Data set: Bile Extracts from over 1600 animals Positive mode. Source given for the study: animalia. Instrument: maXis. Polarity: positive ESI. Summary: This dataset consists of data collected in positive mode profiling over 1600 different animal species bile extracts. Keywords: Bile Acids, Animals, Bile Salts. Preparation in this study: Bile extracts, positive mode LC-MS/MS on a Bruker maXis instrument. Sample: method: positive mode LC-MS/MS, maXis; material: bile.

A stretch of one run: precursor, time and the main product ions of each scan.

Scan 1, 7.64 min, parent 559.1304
127.0210 3
183.9613 3
184.0696 5
338.3465 5
339.3455 3
357.0810 3
362.0242 3
417.3118 3
539.3558 4
559.1291 100

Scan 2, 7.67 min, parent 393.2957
105.0757 3
111.1240 3
149.0268 4
169.0178 4
183.1213 3
184.0744 36
185.0724 3
236.2401 6
264.2652 9
393.2927 100

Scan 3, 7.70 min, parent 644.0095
135.0029 6
184.0685 6
210.1086 6
332.2954 100
333.2424 8
333.3030 25
334.2997 8
335.2751 11
449.9738 7
524.2202 6

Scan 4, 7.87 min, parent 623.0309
393.9739 25
413.9664 20
415.9762 20
455.9895 25
475.9907 35
477.9862 37
540.0036 94
541.0059 18
558.0169 30
623.0275 100

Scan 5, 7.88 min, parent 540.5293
135.0005 9
200.9552 30
256.2644 65
257.2605 12
283.2628 18
284.2912 13
311.2961 45
312.3001 17
484.2491 9
540.5353 100

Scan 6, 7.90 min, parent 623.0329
184.0750 18
393.9673 23
413.9759 25
415.9735 16
455.9858 32
475.9963 25
477.9857 39
540.0056 100
558.0123 31
623.0336 67

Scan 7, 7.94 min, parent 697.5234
146.9838 35
164.9982 6
358.3007 6
514.4601 100
515.4624 42
516.4532 5
638.4426 49
639.4535 24
640.4440 6
697.5260 21

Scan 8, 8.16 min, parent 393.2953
149.0253 97
150.0308 11
167.0286 4
169.0484 7
184.0751 17
236.2375 5
264.2652 4
281.1713 31
282.1749 7
393.2943 100

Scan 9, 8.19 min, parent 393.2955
149.0240 100
150.0273 11
169.0479 14
184.0723 5
281.1710 60
282.1711 10
393.2952 62

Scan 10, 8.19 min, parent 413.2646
107.0832 12
124.9995 8
171.0086 14
184.0748 52
189.0139 38
301.1407 71
302.1468 8
397.3519 12
411.3551 7
413.2636 100

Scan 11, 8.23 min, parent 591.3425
181.1008 2
184.0771 3
282.2841 3
283.2665 3
309.3149 2
310.3021 2
530.3665 2
589.3571 3
589.5217 2
591.3425 100

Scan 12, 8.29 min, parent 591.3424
143.1134 3
184.0770 10
283.2780 4
340.3573 5
529.3631 4
535.2920 3
551.3737 5
589.3947 3
589.4311 5
591.3419 100

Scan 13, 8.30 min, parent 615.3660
255.1311 4
277.1422 5
307.3073 3
313.2186 3
478.3701 3
559.3137 4
573.3536 7
577.3520 3
612.4335 4
615.3633 100

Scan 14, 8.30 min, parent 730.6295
184.0770 10
281.1726 18
393.2982 100
394.2972 17
395.3076 5

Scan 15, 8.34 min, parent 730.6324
184.0718 37
185.0727 4
281.1707 12
282.1775 4
389.3430 6
391.3293 8
393.2957 100
394.2971 24

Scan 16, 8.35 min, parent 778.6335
184.0742 14
441.2964 100
442.2981 31
443.3090 5

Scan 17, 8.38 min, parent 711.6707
360.3223 30
361.3204 6
374.3367 100
375.3385 26
376.3390 5
528.4678 6

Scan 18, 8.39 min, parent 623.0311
289.9438 11
393.9705 16
413.9821 12
415.9735 18
455.9915 17
475.9862 26
477.9836 31
540.0007 100
558.0153 28
623.0294 78

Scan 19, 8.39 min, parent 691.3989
184.0746 100
185.0767 8
352.3546 78
353.3616 20
691.3958 29

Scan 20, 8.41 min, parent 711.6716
360.3223 26
361.3225 10
374.3371 100
375.3425 22
528.4709 9

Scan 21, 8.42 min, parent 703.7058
128.1066 9
142.1200 7
158.9632 17
184.0758 98
185.0826 12
200.9599 7
226.9492 17
352.3564 100
353.3288 13
353.3604 24

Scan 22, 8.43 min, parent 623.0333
331.9528 17
393.9699 20
413.9816 19
415.9717 17
455.9869 23
475.9939 21
477.9903 47
540.0074 100
558.0230 41
623.0322 97

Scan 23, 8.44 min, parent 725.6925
146.9833 9
184.0755 14
360.3208 9
374.3406 100
375.3056 13
375.3416 23
389.3366 9
391.3246 18
722.5156 9
723.5291 11

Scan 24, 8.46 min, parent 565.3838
158.9697 27
183.0674 11
226.9570 51
236.2350 11
284.2950 15
311.2917 10
405.3202 10
563.3488 9
563.3984 11
565.3906 100

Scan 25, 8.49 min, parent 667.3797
135.0086 41
163.9842 42
200.9526 100
226.9464 39
322.2218 38
326.8930 65
411.3067 43
547.3407 67
631.4564 49
665.4305 80

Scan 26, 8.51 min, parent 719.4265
184.0742 32
200.9465 4
226.9550 5
242.9422 5
310.9164 5
383.2953 8
384.2897 6
663.3664 4
716.4180 4
719.4280 100

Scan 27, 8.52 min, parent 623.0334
331.9493 10
393.9721 27
413.9752 21
455.9912 19
475.9880 19
477.9888 28
540.0083 100
541.0216 11
558.0123 34
623.0350 85

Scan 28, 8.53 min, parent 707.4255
146.9844 8
184.0742 32
200.9518 11
226.9561 8
371.3060 9
528.4730 18
652.4557 14
705.4023 32
705.4861 18
707.4338 100

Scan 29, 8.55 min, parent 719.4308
174.9515 9
184.0756 55
185.0869 8
226.9522 9
244.9714 7
270.9871 7
310.9187 8
378.9159 9
717.4956 7
719.4265 100

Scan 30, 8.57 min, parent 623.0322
331.9572 18
393.9715 26
413.9807 22
415.9800 17
475.9945 23
477.9839 46
540.0067 100
541.0010 11
558.0156 38
623.0339 82

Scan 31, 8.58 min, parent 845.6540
146.9837 20
184.0737 100
200.9556 29
216.9230 12
662.5768 65
663.4937 10
663.5815 25
664.5847 15
786.5826 33
787.5839 24

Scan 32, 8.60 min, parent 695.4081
200.9527 13
216.9156 16
226.9629 11
360.3249 31
514.4601 10
560.2646 19
693.3546 10
693.4162 13
693.4688 10
695.4067 100

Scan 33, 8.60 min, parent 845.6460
146.9773 31
184.0747 100
200.9559 11
226.9520 15
662.5363 25
662.5883 59
663.5622 26
663.5912 30
786.5898 28
787.5828 25

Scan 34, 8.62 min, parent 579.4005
197.0792 11
198.0797 1
200.9557 2
276.1864 2
378.1817 2
405.2848 2
405.3144 7
576.4279 2
577.4357 2
579.4007 100

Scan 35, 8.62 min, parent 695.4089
158.9678 3
174.9531 3
184.0711 4
200.9501 5
226.9557 5
360.3202 7
560.2653 4
692.4191 3
693.4199 3
695.4062 100

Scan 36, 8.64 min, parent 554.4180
121.0524 4
276.1992 13
298.1107 6
298.1803 15
299.1878 6
383.3313 100
384.3406 18
552.3580 5
554.4124 83

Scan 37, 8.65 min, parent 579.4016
184.0792 6
195.0667 3
197.0823 13
317.2187 3
378.2021 3
405.2991 5
423.3267 5
424.3185 3
435.2444 3
579.3998 100

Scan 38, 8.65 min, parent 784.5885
184.0741 100
185.0790 4
310.9254 4
378.9151 4
784.5908 58

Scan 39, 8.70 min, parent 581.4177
158.9706 10
197.0796 100
276.1927 8
298.1729 13
367.3117 7
367.3368 6
368.3444 10
578.4644 5
579.3955 20
581.4164 36

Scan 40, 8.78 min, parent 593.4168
184.8899 2
209.0831 3
211.0943 13
252.8751 3
264.2675 2
311.2941 2
405.3099 7
497.2708 4
591.3828 1
593.4161 100

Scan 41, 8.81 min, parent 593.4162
184.8889 3
211.0655 2
211.0954 11
252.8720 2
264.2714 3
405.3097 5
406.3107 3
423.3283 2
497.2711 2
593.4164 100

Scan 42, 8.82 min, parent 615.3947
216.9158 9
218.9155 7
233.0777 87
234.0845 13
252.1929 5
277.1286 5
308.3093 5
560.2358 5
613.4673 5
615.3973 100

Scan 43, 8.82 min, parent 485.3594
301.2169 5
485.3594 100

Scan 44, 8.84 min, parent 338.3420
97.1012 94
100.0753 100
109.0969 84
128.1038 69
151.1501 84
163.1457 79
184.0747 87
265.2607 76
284.2931 71
303.2989 96

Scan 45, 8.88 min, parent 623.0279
216.9247 17
331.9584 18
393.9702 47
415.9697 34
455.9855 30
475.9969 44
477.9945 50
540.0039 100
558.0204 31
623.0303 85

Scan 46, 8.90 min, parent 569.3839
123.1237 5
158.9621 30
226.9532 43
284.2769 10
284.3036 7
329.1828 5
383.3329 16
384.3344 7
567.3954 6
569.3853 100

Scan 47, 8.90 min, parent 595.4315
158.9646 13
200.9601 23
211.0952 100
252.8769 13
283.2675 19
311.2914 12
367.3395 31
593.3810 30
593.4245 46
595.4241 27

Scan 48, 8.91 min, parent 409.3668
95.0904 10
134.0975 18
135.0000 17
148.1135 27
163.1301 11
184.0736 31
187.1564 17
322.2552 12
327.3087 10
409.3617 100

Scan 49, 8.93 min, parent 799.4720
158.9659 7
184.0712 39
185.0771 5
200.9502 11
226.9512 12
359.0677 8
541.1224 4
797.4301 4
797.4744 6
799.4698 100

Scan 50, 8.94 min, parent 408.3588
134.1003 8
135.0009 8
135.1013 4
148.1066 7
184.0727 7
215.1870 3
322.2477 14
327.2150 3
337.2712 4
408.3620 100

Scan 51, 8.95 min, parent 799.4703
184.0732 29
200.9535 7
218.9208 4
226.9426 7
242.1377 4
541.1163 4
560.2512 3
796.4659 3
797.4335 3
799.4688 100

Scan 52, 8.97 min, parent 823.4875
135.0014 4
158.9650 5
184.0757 100
226.9576 5
823.4907 77

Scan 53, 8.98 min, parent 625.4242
158.9632 9
200.9507 13
216.9264 15
226.9447 16
539.9833 12
540.0102 14
558.0257 9
622.0292 90
623.0304 41
625.4220 100

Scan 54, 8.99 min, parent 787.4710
158.9666 9
184.0719 100
185.0717 10
200.9501 14
226.9502 17
310.9246 28
378.9109 20
784.1922 10
785.4582 11
787.4698 47

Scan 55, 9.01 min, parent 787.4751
151.0759 7
184.0732 100
185.0810 7
200.9395 8
226.9378 10
226.9575 19
270.9646 6
310.9263 23
378.9088 13
448.9429 6

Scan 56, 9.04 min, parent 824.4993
158.9631 6
184.0740 100
185.0833 12
216.9037 4
216.9280 5
226.9521 13
352.9012 5
560.2632 4

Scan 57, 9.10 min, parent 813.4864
184.0724 100
200.9057 6
200.9523 34
216.9193 6
226.9539 13
270.9795 8
336.9277 8
404.9088 6
811.4567 7
813.4898 66

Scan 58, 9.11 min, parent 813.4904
184.0748 100
185.0778 10
200.9563 33
216.9222 9
226.9497 19
270.9802 12
336.9241 17
362.9103 8
811.4759 8
813.4880 71

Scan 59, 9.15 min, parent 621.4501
226.9526 26
393.9574 18
455.9650 17
475.9914 22
477.9980 51
540.0066 100
558.0190 52
619.4207 23
619.4860 33
621.4446 59

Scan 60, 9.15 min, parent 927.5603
158.9638 2
184.9792 3
226.9514 8
255.1383 3
924.4930 3
924.5495 3
924.6360 3
925.5351 3
925.7779 5
927.5499 100

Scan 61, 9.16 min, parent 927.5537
226.9491 2
540.8636 2
923.7453 2
924.5416 3
924.7715 3
925.5106 3
925.5702 4
925.7542 4
925.8086 3
927.5530 100

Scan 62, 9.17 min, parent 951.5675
216.9239 7
226.9480 7
294.9328 6
336.9377 9
541.2991 6
545.3643 8
681.3210 7
812.6141 6
947.5718 8
951.5710 100

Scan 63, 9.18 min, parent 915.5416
255.1373 7
274.1143 6
437.1793 6
786.5855 7
911.7731 9
912.5929 6
912.7637 13
913.5410 16
913.7791 9
915.5532 100

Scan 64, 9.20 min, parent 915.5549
242.1198 7
255.1382 7
274.1185 7
911.7448 6
912.7565 7
913.4803 7
913.5419 11
913.7236 7
913.7709 11
915.5499 100

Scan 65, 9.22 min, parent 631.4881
158.9660 19
226.9523 41
264.2690 8
313.2711 9
314.2724 7
319.2256 18
629.4344 17
629.4910 18
629.5681 8
631.4875 100

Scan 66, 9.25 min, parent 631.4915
158.9645 20
226.9523 36
319.2234 12
375.2325 4
560.2635 6
628.4528 4
629.3714 18
629.4582 18
629.5721 4
631.4875 100

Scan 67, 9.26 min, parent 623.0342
126.9471 15
226.9497 18
239.1252 19
477.9834 14
540.0054 38
555.3056 100
556.3071 47
557.3112 13
621.4443 20
623.0304 76

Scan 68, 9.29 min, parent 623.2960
126.9447 18
226.9501 15
393.9718 23
475.9918 16
477.9866 29
491.3430 29
540.0076 39
555.3079 100
556.3107 36
558.0209 29

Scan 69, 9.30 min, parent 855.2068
224.0632 1
226.9498 3
300.0648 1
355.0740 3
357.0606 1
360.0259 1
555.3167 2
649.3791 1
852.5594 1
855.2053 100

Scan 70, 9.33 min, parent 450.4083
107.9708 1
134.0968 6
158.9659 1
190.1592 3
322.2433 2
322.2657 1
338.2722 1
378.3122 11
379.3153 4
450.4074 100

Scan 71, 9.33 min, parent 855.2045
158.9652 4
200.9529 10
226.9313 3
226.9549 7
310.9283 5
413.3336 4
447.9061 4
555.3173 4
851.6813 4
855.2084 100

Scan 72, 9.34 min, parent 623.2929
158.9668 47
216.9225 42
226.9551 73
311.2956 52
393.9697 39
475.9828 50
477.9950 42
540.0162 100
555.2891 53
558.0121 60

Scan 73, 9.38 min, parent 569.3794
135.0088 8
158.9655 88
184.8824 6
200.9495 10
226.9520 100
227.9541 8
284.2740 11
345.1402 9
457.2410 12
569.3871 34

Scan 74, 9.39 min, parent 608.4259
135.0020 20
158.9698 9
200.9525 100
226.9559 14
239.0849 15
336.9315 10
419.2664 7
457.2410 7
569.3521 24
569.3859 20

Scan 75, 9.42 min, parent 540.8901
135.0026 29
200.9529 100
218.9195 6
226.9619 6
256.2581 22
264.2701 12
283.2570 8
284.2883 10
311.2985 14
473.4411 6

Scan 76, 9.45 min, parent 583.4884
125.9899 2
158.9669 2
176.0719 2
226.9562 4
581.2777 2
581.3906 2
581.4805 16
583.4886 100

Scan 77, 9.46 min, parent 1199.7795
200.9503 2
226.9520 9
430.9114 3
473.4494 2
516.9092 2
1197.7189 4
1197.8014 2
1199.7791 100

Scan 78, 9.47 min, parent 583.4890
158.9640 2
200.9490 1
226.9598 1
244.9745 1
252.8707 1
259.0873 1
513.3726 1
581.4316 2
581.4824 2
583.4903 100

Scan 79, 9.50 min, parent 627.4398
158.9656 10
200.9625 9
216.9253 28
218.9202 10
226.9520 43
341.3468 10
624.5461 7
625.4420 7
625.6603 7
627.4398 100

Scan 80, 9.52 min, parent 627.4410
158.9674 30
200.9543 19
216.9243 33
218.9214 15
226.9559 39
311.2715 16
311.2898 15
340.3572 23
341.3636 17
627.4366 100

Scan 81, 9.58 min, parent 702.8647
158.9395 5
158.9657 24
184.0779 13
226.9547 100
294.9474 6
362.9238 7
645.3734 5
646.3829 4

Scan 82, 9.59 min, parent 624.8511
158.9620 8
200.9551 6
216.9238 6
226.9563 19
351.9627 5
478.0039 5
540.0059 19
558.0229 5
622.0297 100
623.0361 18

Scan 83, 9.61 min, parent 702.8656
158.9650 41
184.0740 20
226.8664 5
226.9518 100
294.9377 6
362.9169 10
645.3536 6

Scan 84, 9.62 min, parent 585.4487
135.0023 7
158.9642 18
200.9528 15
216.9231 9
226.9418 6
270.9777 8
529.3896 7
583.3963 8
583.4857 72
585.4548 100

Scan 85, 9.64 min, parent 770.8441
158.9660 19
200.9576 14
226.9514 100
227.9506 7
294.9347 11
362.9144 16
430.9058 10

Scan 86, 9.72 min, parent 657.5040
158.9684 13
200.9505 9
216.9245 16
219.0604 15
226.9537 12
289.0850 6
587.4009 7
588.4008 9
590.4689 5
657.5023 100

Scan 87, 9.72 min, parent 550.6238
182.0805 7
226.9488 5
284.1788 3
298.3380 11
511.4560 4
547.3796 4
550.6215 100

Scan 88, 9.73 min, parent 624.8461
158.9667 9
216.9213 13
226.9523 15
352.9476 5
455.9836 7
540.0022 15
558.0099 5
621.8848 6
622.0295 100
623.0380 17

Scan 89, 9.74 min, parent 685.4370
177.1333 1
200.9509 4
216.9200 4
226.9504 5
227.9470 1
249.0805 2
414.9596 1
683.4758 3
683.5222 7
685.4318 100

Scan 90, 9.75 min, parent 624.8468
158.9601 7
200.9563 7
216.9247 13
218.9100 7
226.9550 34
255.1193 10
477.9963 10
540.0054 18
622.0302 100
623.0276 20

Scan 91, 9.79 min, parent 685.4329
685.1844 1
685.4326 100

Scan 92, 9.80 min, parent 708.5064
200.9543 33
226.9487 21
495.2607 100
496.2655 29
551.3300 99
552.3254 32
607.3896 90
608.3917 32
663.4456 46
664.4582 38

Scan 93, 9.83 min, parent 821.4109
184.0748 7
226.9537 6
685.4337 100
686.4344 37
687.4372 11

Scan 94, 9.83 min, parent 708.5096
200.9553 25
439.2004 20
495.2670 100
496.2729 40
551.3225 93
552.3314 38
607.3834 78
608.3990 25
663.4465 32
664.4580 32

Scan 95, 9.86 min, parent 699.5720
158.9646 9
159.9614 1
184.0729 2
216.9119 1
226.9516 27
294.9416 2
362.9240 1
383.3338 2
697.5396 2
699.5712 100

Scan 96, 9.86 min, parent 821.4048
154.1381 6
163.0974 6
184.0733 12
226.9497 16
410.8335 6
685.1755 6
685.4335 100
686.4391 70
687.3913 8
687.4427 21

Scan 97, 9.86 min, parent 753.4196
135.0044 6
200.9541 10
226.9538 28
551.3376 10
685.2555 6
685.3469 26
685.4285 100
686.3707 9
686.4404 42
687.4441 8

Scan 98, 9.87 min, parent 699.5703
158.9666 6
184.0696 1
216.9306 1
226.9511 20
294.9375 1
362.9209 1
699.5729 100

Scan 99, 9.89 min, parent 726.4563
685.4320 100
686.4361 48
687.4399 10

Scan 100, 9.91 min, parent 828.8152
158.9659 9
166.1043 13
200.9511 8
216.9246 37
218.9182 15
226.9510 100
352.8969 14
420.8775 13
422.8818 9
498.8913 9

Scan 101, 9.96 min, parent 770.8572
158.9647 18
200.9534 5
226.9524 100
228.9611 5
294.9370 6
362.9273 18
430.9149 11

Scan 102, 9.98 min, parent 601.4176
158.9648 17
161.1347 8
175.1459 8
200.9537 13
203.1790 8
226.9548 16
233.0754 100
234.0532 6
234.0802 12
369.3447 5

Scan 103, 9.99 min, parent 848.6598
158.9674 14
200.9505 18
216.9193 10
226.9524 35
270.9729 6
294.9383 6
336.9116 6
601.4266 5
715.5089 6
848.6591 100

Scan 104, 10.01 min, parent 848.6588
158.9640 12
200.9538 6
216.9119 4
226.9496 15
243.9481 4
352.8603 5
715.4459 4
716.4991 6
846.6611 3
848.6584 100

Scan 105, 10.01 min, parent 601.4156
149.1328 4
158.9628 12
161.1370 5
190.9152 4
200.9514 15
226.9519 14
233.0751 100
234.0755 6
369.3378 8
601.4206 13

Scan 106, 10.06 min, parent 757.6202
158.9684 4
216.8885 2
216.9259 8
226.9532 11
352.8678 3
387.1759 2
687.5251 2
755.4454 2
755.4991 2
757.6187 100

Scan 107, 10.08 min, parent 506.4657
134.0965 2
176.0645 2
306.2096 2
322.2531 4
323.2617 2
364.2871 2
378.3336 2
434.3605 5
435.3678 3
506.4706 100

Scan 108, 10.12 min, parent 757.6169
158.9660 1
192.1776 1
200.9554 1
216.9200 4
226.9554 6
352.8805 2
353.9164 1
420.8958 1
755.5485 1
757.6161 100

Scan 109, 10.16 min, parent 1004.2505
158.9584 12
200.9567 13
226.9488 74
294.9388 13
336.9243 14
357.0541 7
362.9225 28
394.8679 9
430.9130 31
1004.2454 100

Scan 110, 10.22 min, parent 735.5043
158.9685 17
200.9455 14
226.9533 100
270.9725 11
362.9201 9
369.2160 11
667.4674 11
667.5261 41
668.5306 20
733.5412 28

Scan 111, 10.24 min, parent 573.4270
205.0845 100
206.0896 10
369.3570 5
573.4277 19

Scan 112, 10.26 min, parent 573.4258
147.1098 5
205.0845 100
206.0821 12
573.4236 13

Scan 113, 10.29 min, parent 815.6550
135.0042 4
158.9628 4
184.0719 5
200.9537 13
226.9502 8
268.9298 4
270.9764 13
336.9123 4
404.9057 4
815.6540 100

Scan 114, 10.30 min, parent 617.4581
158.9637 6
245.0349 7
247.0887 5
249.1101 100
250.1096 21
289.1017 4
540.0090 5
614.4016 5
614.5213 4
615.5828 8

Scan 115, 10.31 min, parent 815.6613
135.0020 4
184.0722 4
200.9549 5
216.9264 3
226.9534 7
270.9768 6
336.9265 4
362.9182 2
813.6391 2
815.6589 100

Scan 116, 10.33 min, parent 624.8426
158.9692 14
200.9530 13
216.9242 16
226.9539 31
311.2886 8
455.9907 8
477.9669 8
540.0071 12
622.0277 100
623.0305 17

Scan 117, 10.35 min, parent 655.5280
135.0037 10
158.9650 11
200.9516 8
226.9578 18
270.9771 5
298.0230 5
591.4868 6
652.4657 6
653.5053 6
655.5234 100

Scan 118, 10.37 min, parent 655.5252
135.0025 7
158.9632 7
200.9501 7
216.9203 5
218.9200 5
226.9516 10
243.9456 5
653.4873 5
653.5447 9
655.5259 100
